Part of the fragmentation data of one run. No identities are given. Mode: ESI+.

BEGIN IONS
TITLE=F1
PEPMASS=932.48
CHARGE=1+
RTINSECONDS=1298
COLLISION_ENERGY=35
521.26 102
722.66 106
723.36 85
741.70 175
758.61 157
834.39 76
884.76 161
888.65 367
896.44 130
897.61 133
902.50 432
914.02 305
914.69 999
915.57 383
END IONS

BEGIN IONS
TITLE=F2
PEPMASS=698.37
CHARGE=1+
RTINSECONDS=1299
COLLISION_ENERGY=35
552.36 113
570.37 999
668.52 48
679.95 56
680.64 90
END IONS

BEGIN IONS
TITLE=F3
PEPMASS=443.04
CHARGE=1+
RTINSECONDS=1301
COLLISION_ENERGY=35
156.02 52
178.13 31
200.06 372
231.95 108
234.13 39
265.07 339
265.98 999
323.08 155
334.08 30
336.01 119
424.08 37
425.19 138
426.09 499
END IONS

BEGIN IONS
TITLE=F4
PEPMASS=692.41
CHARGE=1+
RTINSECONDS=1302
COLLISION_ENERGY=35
225.24 44
253.15 55
416.29 65
433.39 45
501.35 60
518.43 202
529.35 166
546.39 331
564.41 183
647.54 73
657.47 45
658.47 117
675.00 426
675.61 999
END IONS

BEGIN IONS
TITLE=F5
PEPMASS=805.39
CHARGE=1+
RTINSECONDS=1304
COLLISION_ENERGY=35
283.15 248
332.31 362
349.19 322
478.37 421
495.28 886
496.21 242
588.16 257
614.33 731
642.30 551
659.36 999
770.42 282
786.76 430
787.48 554
788.57 749
END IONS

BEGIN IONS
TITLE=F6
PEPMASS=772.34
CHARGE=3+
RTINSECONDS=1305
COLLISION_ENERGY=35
647.32 39
673.96 40
679.95 999
754.17 37
755.25 46
756.13 278
791.47 49
805.44 44
835.19 155
870.76 118
906.28 62
1019.40 106
END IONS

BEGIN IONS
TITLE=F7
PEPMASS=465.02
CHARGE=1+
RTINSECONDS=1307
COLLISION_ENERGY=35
359.10 136
430.06 39
445.04 749
446.25 197
447.11 999
448.08 240
456.01 33
END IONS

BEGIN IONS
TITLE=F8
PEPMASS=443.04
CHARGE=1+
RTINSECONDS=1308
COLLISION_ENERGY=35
156.04 64
200.00 349
231.99 95
234.01 37
264.96 278
265.98 999
323.03 152
336.08 107
424.32 45
425.33 168
426.11 434
END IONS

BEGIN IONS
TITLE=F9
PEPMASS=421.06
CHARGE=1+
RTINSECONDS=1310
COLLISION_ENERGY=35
210.01 999
403.21 119
404.13 321
END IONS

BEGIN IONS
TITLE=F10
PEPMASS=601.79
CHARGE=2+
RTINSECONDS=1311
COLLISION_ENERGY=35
315.18 494
444.23 428
502.08 317
530.25 396
560.41 408
593.58 290
643.41 739
673.42 457
742.48 878
870.50 689
873.59 312
999.51 999
1000.55 347
1056.60 293
END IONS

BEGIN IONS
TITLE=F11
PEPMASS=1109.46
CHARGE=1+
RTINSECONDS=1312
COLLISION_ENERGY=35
571.30 32
635.34 88
686.38 44
704.19 57
750.44 32
1027.56 31
1045.52 999
1091.48 59
END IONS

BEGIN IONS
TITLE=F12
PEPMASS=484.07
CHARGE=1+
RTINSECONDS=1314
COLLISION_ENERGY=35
200.10 189
232.01 201
258.18 146
273.12 270
307.15 155
323.09 465
334.16 181
375.17 150
377.14 303
393.21 417
425.13 209
465.34 264
466.15 706
467.12 999
END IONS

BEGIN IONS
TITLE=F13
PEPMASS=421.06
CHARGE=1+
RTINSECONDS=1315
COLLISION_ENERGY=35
210.02 999
403.00 102
404.04 331
END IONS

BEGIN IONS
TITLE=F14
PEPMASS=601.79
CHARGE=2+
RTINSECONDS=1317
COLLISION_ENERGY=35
204.12 309
315.17 540
444.34 448
461.28 292
530.33 467
560.35 432
593.50 306
615.20 302
643.33 695
673.53 456
742.38 927
870.55 777
999.57 999
1000.69 355
END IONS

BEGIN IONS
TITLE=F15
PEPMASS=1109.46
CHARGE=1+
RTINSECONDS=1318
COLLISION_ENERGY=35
488.09 32
635.33 87
669.41 32
686.45 44
704.16 54
750.55 34
1045.55 999
1091.55 41
END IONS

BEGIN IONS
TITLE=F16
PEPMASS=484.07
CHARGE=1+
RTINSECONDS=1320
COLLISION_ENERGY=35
200.00 174
231.98 153
258.09 151
273.11 239
322.98 454
334.03 166
368.02 131
375.16 135
377.11 368
393.07 406
425.04 187
465.29 248
466.09 639
467.07 999
END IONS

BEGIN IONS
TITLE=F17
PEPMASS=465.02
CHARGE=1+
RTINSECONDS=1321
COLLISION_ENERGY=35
359.22 111
430.16 50
445.03 906
446.17 163
447.05 999
448.07 270
455.71 46
END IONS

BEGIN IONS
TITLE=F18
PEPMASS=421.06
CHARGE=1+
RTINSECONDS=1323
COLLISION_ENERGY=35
209.98 999
403.32 112
404.11 297
END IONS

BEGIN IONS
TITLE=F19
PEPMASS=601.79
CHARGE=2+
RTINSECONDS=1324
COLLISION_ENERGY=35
204.21 328
315.22 525
444.37 491
530.33 410
560.36 389
581.04 317
583.16 322
593.53 326
643.36 780
673.54 455
742.42 997
870.52 678
999.59 999
1000.69 440
END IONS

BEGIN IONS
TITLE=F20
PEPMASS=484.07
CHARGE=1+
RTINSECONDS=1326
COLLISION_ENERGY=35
200.09 183
231.96 248
258.17 129
273.10 176
307.01 182
323.07 577
334.17 136
368.13 147
377.09 380
393.25 412
425.09 244
465.23 256
466.13 805
467.17 999
END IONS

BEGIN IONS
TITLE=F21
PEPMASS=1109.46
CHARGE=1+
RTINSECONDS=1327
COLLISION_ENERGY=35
488.09 33
571.33 31
635.23 82
669.40 32
686.40 49
704.29 49
750.51 36
1027.54 33
1045.56 999
1091.62 60
END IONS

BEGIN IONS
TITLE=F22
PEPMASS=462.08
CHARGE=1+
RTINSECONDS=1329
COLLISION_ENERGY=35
177.99 53
204.18 40
315.15 39
354.18 31
385.04 40
388.08 52
425.31 72
426.23 65
427.13 55
428.08 77
443.23 571
444.25 999
445.16 508
END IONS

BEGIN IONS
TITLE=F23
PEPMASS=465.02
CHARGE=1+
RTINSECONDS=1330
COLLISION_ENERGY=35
359.34 131
430.22 34
445.08 983
446.28 195
447.08 999
448.09 241
END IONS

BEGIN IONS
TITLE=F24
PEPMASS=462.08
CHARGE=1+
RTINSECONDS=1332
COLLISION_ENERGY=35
178.04 46
354.08 41
385.02 52
388.01 35
425.36 55
426.22 56
427.19 67
428.10 99
443.25 518
444.23 999
445.15 433
END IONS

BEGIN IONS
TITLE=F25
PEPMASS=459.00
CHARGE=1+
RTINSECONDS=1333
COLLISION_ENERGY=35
232.05 40
247.99 37
249.94 126
266.02 69
331.07 89
339.02 478
350.03 48
352.12 541
365.12 40
382.89 999
401.13 49
440.45 141
441.37 350
442.12 424
END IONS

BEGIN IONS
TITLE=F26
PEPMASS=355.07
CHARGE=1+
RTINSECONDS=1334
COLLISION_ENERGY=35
267.00 999
284.34 31
285.04 140
337.17 86
339.21 40
END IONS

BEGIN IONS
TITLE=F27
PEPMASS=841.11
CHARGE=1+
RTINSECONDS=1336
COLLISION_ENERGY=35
629.71 224
630.65 324
726.22 548
726.91 291
737.37 174
742.40 618
743.42 196
745.32 209
805.14 213
806.26 174
810.41 193
822.51 999
823.48 802
824.45 216
END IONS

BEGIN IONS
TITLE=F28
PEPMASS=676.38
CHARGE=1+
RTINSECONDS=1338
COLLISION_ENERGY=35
240.13 204
258.14 570
270.09 510
276.17 442
288.03 256
389.27 575
399.25 258
401.27 303
484.41 198
494.30 250
502.34 691
512.33 431
530.44 438
658.48 999
END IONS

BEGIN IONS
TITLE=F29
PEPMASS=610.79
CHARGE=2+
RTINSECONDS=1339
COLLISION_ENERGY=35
348.25 303
461.36 553
497.15 315
547.67 302
560.37 509
579.13 507
592.35 430
593.26 258
601.94 345
673.59 537
760.37 452
802.50 556
873.51 999
1002.66 569
END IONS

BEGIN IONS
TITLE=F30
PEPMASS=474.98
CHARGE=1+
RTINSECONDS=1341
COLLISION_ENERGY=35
178.01 42
264.06 36
265.95 233
296.05 167
297.02 82
298.08 110
338.81 74
356.07 32
429.87 183
439.06 48
456.32 104
457.19 381
458.00 999
END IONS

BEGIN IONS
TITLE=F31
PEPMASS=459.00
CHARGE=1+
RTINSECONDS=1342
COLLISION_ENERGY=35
250.06 126
266.01 48
281.08 39
331.09 78
339.07 446
348.92 41
350.05 44
352.08 426
382.96 999
401.02 63
440.30 100
441.31 319
442.24 364
450.34 39
END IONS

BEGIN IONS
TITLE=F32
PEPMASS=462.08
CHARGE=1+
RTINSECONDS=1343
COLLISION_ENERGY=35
178.11 76
354.17 45
385.11 34
388.08 72
389.67 74
425.25 83
426.27 61
427.24 89
428.19 130
443.43 748
444.29 999
445.22 715
452.23 53
453.40 42
END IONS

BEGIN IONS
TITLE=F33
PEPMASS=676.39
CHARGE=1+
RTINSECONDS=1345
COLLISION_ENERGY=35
258.12 595
270.22 462
276.18 424
288.11 401
389.34 714
399.00 313
401.23 349
494.25 269
502.41 695
512.23 511
530.33 413
628.57 231
657.72 215
658.52 999
END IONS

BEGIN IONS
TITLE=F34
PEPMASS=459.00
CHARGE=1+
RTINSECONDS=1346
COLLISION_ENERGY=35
250.06 142
266.14 95
331.12 109
339.03 607
349.13 49
352.08 679
365.03 68
382.36 138
383.01 999
401.15 76
424.21 52
440.37 198
441.34 486
442.12 550
END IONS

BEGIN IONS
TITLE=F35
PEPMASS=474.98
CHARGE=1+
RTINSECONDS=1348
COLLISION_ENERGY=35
264.04 44
265.52 44
266.14 167
295.91 205
296.94 88
297.93 120
338.78 58
355.62 35
365.93 33
429.86 151
438.98 52
456.07 62
457.16 401
458.03 999
END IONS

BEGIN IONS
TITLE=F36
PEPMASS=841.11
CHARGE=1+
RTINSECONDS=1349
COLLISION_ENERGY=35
611.01 161
622.99 160
629.83 266
630.50 475
726.39 407
727.10 265
734.92 181
742.31 313
781.83 175
809.85 176
818.10 357
822.42 756
823.40 999
824.41 264
END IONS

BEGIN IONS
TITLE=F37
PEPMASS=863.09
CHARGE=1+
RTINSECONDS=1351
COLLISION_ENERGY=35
651.18 216
652.25 225
748.34 326
748.99 302
764.12 403
813.91 468
825.35 209
826.56 277
827.45 353
831.86 214
840.78 212
844.56 939
845.43 999
846.32 358
END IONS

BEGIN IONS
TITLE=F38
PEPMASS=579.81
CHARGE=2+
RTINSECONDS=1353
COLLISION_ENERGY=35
216.03 74
472.37 999
476.38 67
555.27 34
561.72 36
571.34 53
604.52 89
717.52 54
943.63 620
END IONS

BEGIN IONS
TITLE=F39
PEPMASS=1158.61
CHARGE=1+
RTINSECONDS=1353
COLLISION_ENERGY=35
468.37 57
555.38 33
717.56 418
926.78 65
943.60 151
1040.66 95
1096.72 72
1097.70 44
1114.72 999
1123.60 39
1128.72 43
1140.15 35
1140.82 383
1141.77 178
END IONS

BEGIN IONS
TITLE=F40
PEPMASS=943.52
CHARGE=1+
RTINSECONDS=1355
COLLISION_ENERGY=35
340.18 33
468.24 67
620.33 41
699.48 40
717.57 999
733.43 45
751.37 48
883.68 33
899.62 190
907.65 125
908.70 44
913.68 34
925.70 350
926.60 271
END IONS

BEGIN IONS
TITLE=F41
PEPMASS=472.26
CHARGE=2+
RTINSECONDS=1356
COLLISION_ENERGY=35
199.07 163
227.05 348
340.16 108
389.31 67
454.39 83
455.03 49
463.56 287
587.47 46
604.40 489
605.50 78
717.56 999
718.60 224
846.55 172
847.58 43
END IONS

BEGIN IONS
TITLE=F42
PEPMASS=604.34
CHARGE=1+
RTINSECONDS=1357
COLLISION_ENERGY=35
393.09 38
526.41 54
560.42 42
568.39 50
569.41 69
570.40 32
581.55 85
586.47 999
587.46 668
END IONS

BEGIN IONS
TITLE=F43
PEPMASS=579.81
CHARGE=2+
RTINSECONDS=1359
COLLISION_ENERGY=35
216.04 79
472.37 999
476.38 63
555.39 37
562.20 59
571.25 60
604.41 99
717.54 50
943.68 627
END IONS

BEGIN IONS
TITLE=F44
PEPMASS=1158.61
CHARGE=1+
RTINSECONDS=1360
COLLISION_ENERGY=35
468.38 52
587.41 33
717.65 435
925.78 37
926.61 66
943.74 140
1040.65 102
1096.71 55
1097.73 47
1110.71 32
1114.77 999
1128.84 46
1140.67 445
1141.70 174
END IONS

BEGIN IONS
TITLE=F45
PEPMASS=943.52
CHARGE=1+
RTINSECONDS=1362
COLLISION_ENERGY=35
340.28 38
468.42 62
620.35 41
699.52 43
717.61 999
733.43 41
751.37 56
828.61 37
883.64 38
899.59 215
907.63 152
908.62 52
925.63 397
926.61 288
END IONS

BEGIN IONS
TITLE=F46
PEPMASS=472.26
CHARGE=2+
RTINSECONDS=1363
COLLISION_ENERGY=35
199.06 173
227.03 386
340.37 94
389.37 65
454.39 76
455.01 81
463.61 293
587.40 48
604.49 508
605.52 64
717.60 999
718.58 241
846.62 146
847.66 43
END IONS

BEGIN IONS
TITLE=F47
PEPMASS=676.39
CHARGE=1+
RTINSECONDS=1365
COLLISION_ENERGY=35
240.26 213
258.13 656
270.19 457
276.15 521
287.96 517
389.27 774
399.16 400
401.20 489
494.32 269
502.40 687
512.25 522
530.36 386
657.71 319
658.52 999
END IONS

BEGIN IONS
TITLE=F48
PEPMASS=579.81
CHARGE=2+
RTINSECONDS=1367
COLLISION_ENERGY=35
216.06 78
370.00 31
443.20 40
472.35 999
476.37 56
483.05 34
562.12 70
571.31 57
604.46 93
717.56 55
943.64 630
END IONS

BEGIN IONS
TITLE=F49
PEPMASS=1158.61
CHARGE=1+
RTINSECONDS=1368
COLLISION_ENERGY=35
468.48 45
717.51 419
926.66 64
943.61 147
966.53 37
1040.69 117
1096.77 53
1097.72 32
1114.65 999
1116.78 36
1123.71 42
1128.81 42
1140.72 429
1141.75 168
END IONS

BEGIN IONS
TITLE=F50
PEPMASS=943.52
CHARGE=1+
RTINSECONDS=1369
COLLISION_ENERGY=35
468.26 69
620.43 42
699.50 44
717.51 999
733.46 41
751.41 54
828.73 39
883.58 41
899.67 208
907.64 149
908.62 51
925.10 67
925.71 383
926.63 320
END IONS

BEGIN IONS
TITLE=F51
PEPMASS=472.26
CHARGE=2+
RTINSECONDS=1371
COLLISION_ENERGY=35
199.09 163
227.05 381
340.23 113
389.39 50
450.35 45
454.34 99
455.10 60
463.42 233
464.08 80
604.43 479
605.44 79
717.54 999
718.54 233
846.57 168
END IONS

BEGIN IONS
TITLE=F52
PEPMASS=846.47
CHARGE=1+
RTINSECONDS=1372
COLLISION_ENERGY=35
353.20 81
636.27 38
717.49 343
784.68 38
798.57 34
801.69 40
802.55 125
810.59 70
811.62 66
815.57 39
816.59 60
827.74 196
828.57 999
829.49 204
END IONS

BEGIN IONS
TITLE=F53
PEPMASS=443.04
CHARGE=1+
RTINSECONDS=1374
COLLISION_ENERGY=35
155.98 54
178.12 32
200.09 343
232.01 98
234.07 37
265.00 279
266.04 999
323.08 163
336.11 122
425.36 163
426.17 403
END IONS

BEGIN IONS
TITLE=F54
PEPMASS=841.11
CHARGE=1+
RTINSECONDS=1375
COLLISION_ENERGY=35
629.04 178
629.90 410
630.75 329
725.25 402
726.25 278
727.08 177
742.18 298
804.06 283
805.05 319
811.52 235
820.06 191
822.40 611
823.32 999
824.37 323
END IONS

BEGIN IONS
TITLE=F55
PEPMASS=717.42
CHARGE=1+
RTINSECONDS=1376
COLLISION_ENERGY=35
271.20 93
412.20 118
459.30 271
601.18 88
603.08 128
618.96 107
669.53 137
673.48 451
681.28 126
682.49 325
683.53 219
698.59 208
699.56 999
700.60 641
END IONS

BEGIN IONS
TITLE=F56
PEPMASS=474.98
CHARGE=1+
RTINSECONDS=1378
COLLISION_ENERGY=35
264.08 45
265.98 212
295.99 174
296.94 58
297.97 120
338.94 41
429.79 187
438.98 59
456.49 141
457.24 320
458.03 999
466.10 32
END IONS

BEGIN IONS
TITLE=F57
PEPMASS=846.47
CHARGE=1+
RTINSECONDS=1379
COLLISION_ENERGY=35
353.24 75
523.31 44
636.28 51
717.51 467
731.51 48
798.64 45
802.55 152
810.53 102
811.61 60
815.66 75
816.70 49
827.93 422
828.68 999
829.56 215
END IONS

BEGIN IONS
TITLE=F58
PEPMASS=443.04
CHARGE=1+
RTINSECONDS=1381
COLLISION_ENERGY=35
156.04 54
199.96 343
232.00 105
233.96 31
265.02 279
266.01 999
323.03 144
336.10 110
424.38 36
425.38 144
426.14 423
END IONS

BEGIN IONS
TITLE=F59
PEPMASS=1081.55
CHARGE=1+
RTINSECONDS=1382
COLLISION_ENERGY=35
593.43 266
659.30 303
665.39 999
676.38 313
677.36 272
772.46 406
789.51 552
790.53 289
807.52 352
867.52 396
918.52 273
1037.85 270
1063.66 549
1064.62 625
END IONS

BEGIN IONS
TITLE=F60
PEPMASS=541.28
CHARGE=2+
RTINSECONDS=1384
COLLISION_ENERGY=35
187.11 153
215.16 149
425.47 51
426.10 62
443.12 426
502.43 50
523.03 191
524.12 76
532.28 606
532.94 117
665.42 45
780.45 50
867.48 999
868.50 134
END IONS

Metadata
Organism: Homo sapiens
Mass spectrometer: Thermo LTQ XL
Preparation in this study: Sweat pooled, frozen, lyophilized; SDS-PAGE in 2 gels (175 ug peptides or 2 ug protein), slices excised, in-gel digested, reversed-phase nanoLC-MS/MS (Easy-Spray PepMap) on LTQ XL.
Run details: method: gel loaded with 2ug_Protein; fraction: gel slice N; material: sweat; treatment: exercise on treadmill
Project: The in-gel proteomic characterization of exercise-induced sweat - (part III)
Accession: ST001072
